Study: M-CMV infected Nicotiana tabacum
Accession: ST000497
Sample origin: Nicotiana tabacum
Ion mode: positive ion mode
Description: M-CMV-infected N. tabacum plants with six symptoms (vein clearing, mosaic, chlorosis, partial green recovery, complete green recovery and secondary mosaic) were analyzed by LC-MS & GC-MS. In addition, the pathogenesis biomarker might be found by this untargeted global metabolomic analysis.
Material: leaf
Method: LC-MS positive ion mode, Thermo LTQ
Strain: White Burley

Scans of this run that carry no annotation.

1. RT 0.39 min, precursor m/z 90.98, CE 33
intense:
90.85
moderate:
72.86

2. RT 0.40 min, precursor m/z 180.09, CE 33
intense:
133.05 133.98 163.06
moderate:
131.98 135.00 161.00 162.04
faint:
123.19 146.77 151.04

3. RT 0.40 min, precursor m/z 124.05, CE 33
intense:
106.93 123.89
faint:
67.94 106.03

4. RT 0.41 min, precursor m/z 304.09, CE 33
intense:
286.96
moderate:
198.96 286.27

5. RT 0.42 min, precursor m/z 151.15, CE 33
intense:
123.02 131.98 132.88
moderate:
121.97 124.11 131.35 150.98
faint:
106.96 108.93 134.00

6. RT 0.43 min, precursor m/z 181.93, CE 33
intense:
133.06 134.06 134.99
moderate:
163.09 163.94
faint:
135.99 165.00

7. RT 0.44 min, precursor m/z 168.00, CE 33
intense:
149.94 150.95
moderate:
121.00 122.04 140.03 149.01
faint:
122.99 138.85

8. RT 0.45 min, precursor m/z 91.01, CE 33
intense:
90.97
moderate:
72.84

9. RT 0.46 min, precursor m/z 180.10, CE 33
intense:
133.03 134.01 163.05
moderate:
132.02 135.00 160.83 161.91
faint:
123.00 151.02 179.96

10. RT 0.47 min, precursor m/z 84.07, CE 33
intense:
83.83
faint:
83.07

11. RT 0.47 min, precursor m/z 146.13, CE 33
intense:
71.99 128.99
moderate:
74.87 111.96 126.92
faint:
57.88 127.87 146.11

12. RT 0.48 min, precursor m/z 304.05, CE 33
intense:
286.93
moderate:
199.05 286.21

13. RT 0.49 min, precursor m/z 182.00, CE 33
intense:
133.05 134.02 135.07
moderate:
163.05 163.94
faint:
136.03 162.04 165.04

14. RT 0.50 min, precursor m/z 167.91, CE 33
intense:
120.93 148.91 149.89 151.04
moderate:
122.04 139.04 139.94
faint:
122.96 129.89 134.89

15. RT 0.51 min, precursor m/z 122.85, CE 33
intense:
104.77
moderate:
122.99

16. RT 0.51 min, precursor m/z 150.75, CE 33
intense:
132.98
moderate:
123.03 132.33 150.86

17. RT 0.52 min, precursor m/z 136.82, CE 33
intense:
92.93 117.75 118.94 136.93
moderate:
80.79 94.97 107.90 108.99
faint:
90.01 100.09

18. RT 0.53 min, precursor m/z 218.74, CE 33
intense:
200.97 218.79

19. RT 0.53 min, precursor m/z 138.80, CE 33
intense:
120.82 138.98
moderate:
68.84 92.81 119.90 129.55
faint:
93.94 94.80 97.03 111.04

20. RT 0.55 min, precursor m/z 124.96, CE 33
intense:
106.72
moderate:
105.97 125.01

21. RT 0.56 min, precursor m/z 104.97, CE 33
intense:
86.92 104.80

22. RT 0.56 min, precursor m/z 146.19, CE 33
intense:
71.97 129.01
moderate:
74.89 111.94 114.86
faint:
57.78 146.10

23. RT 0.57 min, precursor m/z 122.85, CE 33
intense:
104.76
faint:
122.99

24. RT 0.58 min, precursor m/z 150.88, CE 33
intense:
132.76
moderate:
150.91

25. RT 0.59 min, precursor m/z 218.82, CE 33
intense:
200.96 218.66

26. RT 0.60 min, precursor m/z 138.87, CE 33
intense:
120.90
moderate:
119.96 139.03
faint:
68.80 94.73 110.86 129.54

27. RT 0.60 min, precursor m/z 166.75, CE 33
intense:
147.85 148.88
moderate:
101.85 120.86 138.12 138.96 167.00
faint:
122.04 122.99 156.98

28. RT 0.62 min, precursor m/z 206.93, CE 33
intense:
122.82

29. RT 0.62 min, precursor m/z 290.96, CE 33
intense:
206.86

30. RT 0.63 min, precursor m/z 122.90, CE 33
intense:
122.74
faint:
105.09

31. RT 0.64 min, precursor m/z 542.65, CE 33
intense:
458.58
moderate:
290.99
faint:
374.77

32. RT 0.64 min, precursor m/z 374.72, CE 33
intense:
290.80

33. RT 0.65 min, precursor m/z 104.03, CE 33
intense:
103.90

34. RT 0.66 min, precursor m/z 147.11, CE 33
intense:
129.90

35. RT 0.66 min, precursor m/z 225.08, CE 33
intense:
101.89 123.95
faint:
124.97

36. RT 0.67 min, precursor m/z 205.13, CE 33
intense:
169.98 187.03
moderate:
186.04
faint:
168.93 188.04

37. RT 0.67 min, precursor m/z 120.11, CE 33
intense:
73.85 101.86 120.08

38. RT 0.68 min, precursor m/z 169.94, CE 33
intense:
77.76 151.99
moderate:
71.87 73.85 123.01 141.00 150.96
faint:
102.05 134.11 152.90

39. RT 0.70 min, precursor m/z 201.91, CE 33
intense:
183.03 184.09 185.17
moderate:
128.96 155.09 159.05 168.82 169.97 173.06 174.02

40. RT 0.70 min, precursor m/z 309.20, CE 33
intense:
291.17
moderate:
273.11

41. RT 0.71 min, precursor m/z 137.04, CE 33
intense:
90.84 118.91
moderate:
108.79
faint:
137.17

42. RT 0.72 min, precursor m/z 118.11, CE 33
intense:
99.98 117.82
moderate:
86.97
faint:
100.90

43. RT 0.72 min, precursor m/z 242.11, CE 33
intense:
79.84
faint:
223.01 225.02

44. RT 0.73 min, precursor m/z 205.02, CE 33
intense:
169.89 187.09
moderate:
186.09
faint:
169.02 188.10

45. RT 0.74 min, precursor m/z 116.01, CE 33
intense:
69.87 115.86

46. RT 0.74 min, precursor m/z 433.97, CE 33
intense:
254.96 417.02
moderate:
416.36

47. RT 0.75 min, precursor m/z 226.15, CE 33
intense:
123.88
moderate:
102.99
faint:
124.89

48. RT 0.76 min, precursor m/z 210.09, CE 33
intense:
192.99

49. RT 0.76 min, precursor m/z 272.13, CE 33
intense:
255.06

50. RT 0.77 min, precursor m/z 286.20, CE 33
intense:
123.82
faint:
251.03

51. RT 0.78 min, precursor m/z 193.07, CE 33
intense:
146.95 156.92
moderate:
164.78 174.93
faint:
128.96 139.06

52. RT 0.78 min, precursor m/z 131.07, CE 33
intense:
113.99
moderate:
130.97

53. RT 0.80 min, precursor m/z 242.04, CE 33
intense:
224.05
moderate:
188.96 206.94 224.91
faint:
205.91

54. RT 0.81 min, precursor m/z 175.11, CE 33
intense:
111.89 128.01 128.95
moderate:
83.98 157.07
faint:
114.79 139.69 156.47

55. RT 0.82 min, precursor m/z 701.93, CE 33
intense:
368.68 529.12 529.96
moderate:
335.10 365.27 430.20 521.31 594.70 602.85 622.85

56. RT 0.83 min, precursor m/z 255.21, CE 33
intense:
122.97

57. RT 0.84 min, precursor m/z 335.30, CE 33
intense:
122.97

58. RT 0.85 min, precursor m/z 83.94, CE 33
intense:
83.89

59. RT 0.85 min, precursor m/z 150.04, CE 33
intense:
150.03
moderate:
122.98 131.92
faint:
102.98 105.00 120.92 122.07 130.43 131.08 132.86

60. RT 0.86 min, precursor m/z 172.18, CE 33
intense:
83.86
faint:
84.91 126.09 128.13

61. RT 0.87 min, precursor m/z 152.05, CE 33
intense:
134.91
moderate:
123.07
faint:
88.99 124.14 133.99 152.09

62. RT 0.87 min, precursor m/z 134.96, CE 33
intense:
88.88 106.65
moderate:
116.81 134.95
faint:
87.98 116.02

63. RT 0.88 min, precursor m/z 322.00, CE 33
intense:
277.98

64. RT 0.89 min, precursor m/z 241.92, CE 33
intense:
224.03
moderate:
188.95 206.74 225.09

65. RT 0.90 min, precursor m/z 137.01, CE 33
intense:
135.92
moderate:
136.87

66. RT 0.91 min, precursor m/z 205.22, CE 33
intense:
186.07 187.16
moderate:
83.91 170.04
faint:
148.99 169.07 188.06

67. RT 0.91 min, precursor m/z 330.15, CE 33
intense:
295.12
moderate:
258.98 312.96
faint:
240.93 276.94 312.26

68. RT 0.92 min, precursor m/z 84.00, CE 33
intense:
83.90
faint:
83.00

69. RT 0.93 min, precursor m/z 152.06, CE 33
intense:
134.89 152.03
faint:
109.06 110.05 123.07 123.97 133.00 136.02

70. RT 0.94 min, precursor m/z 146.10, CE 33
intense:
86.99 103.92 127.97 128.99 146.07
moderate:
86.00
faint:
59.90 126.99

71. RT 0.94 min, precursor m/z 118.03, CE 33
intense:
71.80 118.00

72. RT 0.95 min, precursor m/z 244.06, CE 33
intense:
111.97

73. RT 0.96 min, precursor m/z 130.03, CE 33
intense:
129.91
moderate:
84.83 112.00
faint:
73.96 82.87 83.81 101.03 111.03

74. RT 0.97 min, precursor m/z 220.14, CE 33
intense:
174.05
moderate:
174.99
faint:
202.05

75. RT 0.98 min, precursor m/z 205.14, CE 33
intense:
186.02 187.05
moderate:
149.07 169.27 169.94
faint:
188.04

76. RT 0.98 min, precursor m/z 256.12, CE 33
intense:
123.87

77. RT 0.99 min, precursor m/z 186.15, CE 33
intense:
83.84 142.06 168.11 169.08
moderate:
109.96 139.11 166.99 169.95
faint:
94.92 157.15

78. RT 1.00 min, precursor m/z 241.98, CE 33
intense:
224.97

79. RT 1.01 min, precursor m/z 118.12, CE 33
intense:
71.83 117.98
faint:
98.90 99.91 100.92

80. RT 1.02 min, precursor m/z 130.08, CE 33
intense:
83.95 129.98
moderate:
110.81 111.81
faint:
83.08 84.93 112.90

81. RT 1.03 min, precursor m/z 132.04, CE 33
intense:
131.95
faint:
68.82 86.88 112.83 114.02

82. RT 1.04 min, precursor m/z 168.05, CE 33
intense:
149.94

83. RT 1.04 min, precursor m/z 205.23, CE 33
intense:
186.10 187.06
moderate:
148.98 169.94 188.10
faint:
169.05

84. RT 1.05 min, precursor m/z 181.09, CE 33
intense:
133.02 133.95 162.98
moderate:
134.96 162.05
faint:
132.04 164.11

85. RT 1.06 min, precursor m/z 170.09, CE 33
intense:
123.94
moderate:
152.87

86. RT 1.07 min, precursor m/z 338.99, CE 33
intense:
170.00
faint:
123.94 153.06

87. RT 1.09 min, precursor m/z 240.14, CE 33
intense:
197.20 211.04
moderate:
198.15
faint:
212.16 223.20

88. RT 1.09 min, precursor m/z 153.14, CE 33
intense:
135.95
moderate:
106.85 125.02

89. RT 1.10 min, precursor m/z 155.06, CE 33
intense:
137.02 137.92
moderate:
107.97 108.91
faint:
106.99 136.00

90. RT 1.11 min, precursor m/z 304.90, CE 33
intense:
152.96
faint:
135.96

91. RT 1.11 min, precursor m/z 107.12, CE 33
intense:
55.88 106.92

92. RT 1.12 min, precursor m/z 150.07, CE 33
intense:
133.02
moderate:
103.94 132.06
faint:
149.95

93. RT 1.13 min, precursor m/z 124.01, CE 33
intense:
123.99
faint:
94.96 107.10

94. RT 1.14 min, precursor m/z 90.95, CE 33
intense:
90.91
moderate:
72.87
faint:
61.84

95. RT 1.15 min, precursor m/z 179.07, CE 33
intense:
147.91
moderate:
121.94
faint:
130.00 148.98 149.98 162.09

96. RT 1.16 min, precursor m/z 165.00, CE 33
intense:
106.96 133.08
moderate:
105.90 120.96 131.01 132.17
faint:
83.92 85.04 120.07 134.10

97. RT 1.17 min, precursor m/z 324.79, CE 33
intense:
96.96 163.09 306.08 307.10
moderate:
213.00 278.02 279.10 289.18 292.11 297.16

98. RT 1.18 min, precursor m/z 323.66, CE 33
intense:
291.83 294.87 304.66 305.31 306.25
moderate:
163.08 221.36 277.15 279.01 288.65

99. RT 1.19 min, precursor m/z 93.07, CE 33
intense:
74.93 92.95
faint:
82.84

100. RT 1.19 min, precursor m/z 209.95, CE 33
intense:
192.96
faint:
174.92

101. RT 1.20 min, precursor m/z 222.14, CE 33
intense:
187.05
moderate:
112.82 168.98 186.44 204.21 204.88
faint:
203.36

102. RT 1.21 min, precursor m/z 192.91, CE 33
intense:
174.95
faint:
147.04

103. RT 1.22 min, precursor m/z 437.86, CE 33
intense:
394.00

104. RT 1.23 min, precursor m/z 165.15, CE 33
intense:
106.89 133.01
moderate:
105.99 121.10 131.09 132.25
faint:
84.02 85.05 120.01 134.07

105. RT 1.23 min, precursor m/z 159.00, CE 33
intense:
159.06
faint:
102.01 117.95 131.14 132.10 139.93 140.99 141.94 144.14

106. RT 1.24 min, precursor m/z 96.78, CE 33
intense:
96.95
faint:
69.00

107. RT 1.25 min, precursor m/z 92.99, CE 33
intense:
92.90
moderate:
74.72

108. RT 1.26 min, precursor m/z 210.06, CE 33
intense:
192.96
faint:
174.89

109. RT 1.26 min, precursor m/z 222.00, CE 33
intense:
186.98
moderate:
112.95 169.05 186.28 204.15 204.86

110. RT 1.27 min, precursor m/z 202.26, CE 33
intense:
101.94
moderate:
145.97
faint:
61.98

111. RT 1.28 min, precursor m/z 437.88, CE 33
intense:
394.02

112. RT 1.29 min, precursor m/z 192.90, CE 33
intense:
174.91
moderate:
174.17
faint:
135.05 146.92

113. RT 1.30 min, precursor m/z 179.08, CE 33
intense:
131.98
moderate:
148.01
faint:
120.00 129.91 132.95 161.12 162.07

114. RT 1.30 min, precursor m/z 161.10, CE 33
intense:
143.98
moderate:
106.86
faint:
105.88 131.96 161.04

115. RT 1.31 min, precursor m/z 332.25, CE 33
intense:
314.19
moderate:
315.15
faint:
152.01 169.95

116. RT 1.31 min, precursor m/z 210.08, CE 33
intense:
192.87
faint:
174.97

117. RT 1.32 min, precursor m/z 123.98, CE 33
intense:
106.88
moderate:
124.05

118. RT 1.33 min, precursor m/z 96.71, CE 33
intense:
96.87
moderate:
95.81
